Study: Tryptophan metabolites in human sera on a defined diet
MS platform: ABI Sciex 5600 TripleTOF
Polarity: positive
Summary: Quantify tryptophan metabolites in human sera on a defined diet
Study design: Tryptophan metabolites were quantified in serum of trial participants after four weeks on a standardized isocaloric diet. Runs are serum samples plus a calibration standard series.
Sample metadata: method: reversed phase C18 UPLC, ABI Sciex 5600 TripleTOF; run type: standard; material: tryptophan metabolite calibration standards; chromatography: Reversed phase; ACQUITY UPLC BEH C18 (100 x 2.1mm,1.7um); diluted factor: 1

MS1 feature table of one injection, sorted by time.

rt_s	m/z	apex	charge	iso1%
88	197.983	1.0e2	-	-
88	172.114	9.6e1	-	-
88	107.058	9.3e1	-	-
88	163.018	8.5e1	-	-
88	263.893	8.0e1	-	-
88	53.847	7.9e1	-	-
88	94.074	5.3e1	-	-
90	253.985	1.6e2	-	-
90	171.098	1.2e2	-	-
90	144.976	1.0e2	-	-
90	173.999	9.8e1	-	-
90	169.115	9.0e1	-	-
90	129.967	6.4e1	-	-
90	160.112	6.3e1	-	-
90	200.114	6.2e1	-	-
90	177.077	5.9e1	-	-
90	117.067	4.3e1	-	-
92	69.999	1.5e2	-	-
92	160.979	1.3e2	-	-
92	290.895	9.8e1	-	-
92	242.285	8.5e1	-	-
92	165.080	7.8e1	-	-
92	130.085	7.3e1	-	-
92	81.944	7.0e1	-	-
92	131.131	6.6e1	-	-
92	93.077	6.5e1	-	-
92	137.003	5.5e1	-	-
92	132.114	5.2e1	-	-
92	188.146	4.6e1	-	-
94	139.977	2.0e2	-	-
94	356.111	1.9e2	-	-
94	153.069	1.8e2	-	-
94	151.127	1.8e2	-	-
94	124.051	1.6e2	-	-
94	148.954	1.6e2	-	-
94	230.917	1.5e2	-	-
94	141.997	1.5e2	-	-
94	102.023	1.5e2	-	-
94	120.091	1.5e2	-	-
94	132.992	1.4e2	-	-
94	167.127	1.4e2	-	-
94	143.002	1.3e2	-	-
94	115.063	1.2e2	-	-
94	98.068	1.2e2	-	-
94	139.089	1.2e2	-	-
94	68.998	1.2e2	-	-
94	199.193	1.1e2	-	-
94	198.133	1.1e2	-	-
94	158.134	1.0e2	-	-
94	195.138	9.9e1	-	-
94	218.013	7.9e1	-	-
94	206.011	7.7e1	-	-
94	53.942	7.5e1	-	-
94	184.116	7.3e1	-	-
94	172.879	7.1e1	-	-
94	119.097	5.9e1	-	-
97	245.914	1.9e2	-	-
97	211.131	1.0e2	-	-
97	278.944	9.8e1	-	-
97	199.134	9.5e1	-	-
97	146.973	7.1e1	-	-
97	370.880	5.5e1	-	-
97	395.379	5.4e1	-	-
99	172.005	1.4e2	-	-
99	181.001	1.1e2	-	-
99	297.292	1.1e2	-	-
99	156.084	8.5e1	-	-
99	327.118	8.2e1	-	-
99	176.033	7.3e1	-	-
99	122.092	6.9e1	-	-
101	217.027	1.1e2	-	-
101	155.987	9.3e1	-	-
101	145.115	6.5e1	-	-
101	180.131	6.4e1	-	-
104	197.147	8.4e1	-	-
104	183.951	4.9e1	-	-
106	245.920	1.7e2	-	-
106	235.200	1.5e2	-	-
106	109.076	6.8e1	-	-
106	191.127	5.8e1	-	-
111	189.885	1.0e2	-	-
111	95.058	8.3e1	-	-
111	203.166	4.9e1	-	-
113	123.128	5.6e1	-	-
115	148.949	1.6e2	-	-
115	237.968	1.1e2	-	-
115	211.166	7.1e1	-	-
115	168.942	7.0e1	-	-
117	127.985	1.2e2	-	-
117	213.911	8.3e1	-	-
117	56.945	6.6e1	-	-
117	113.072	5.6e1	-	-
120	213.947	2.0e2	-	-
120	367.346	1.3e2	-	-
120	260.970	1.3e2	-	-
120	253.209	1.3e2	-	-
120	217.183	1.1e2	-	-
120	114.066	1.1e2	-	-
120	172.156	9.7e1	-	-
120	202.130	8.4e1	-	-
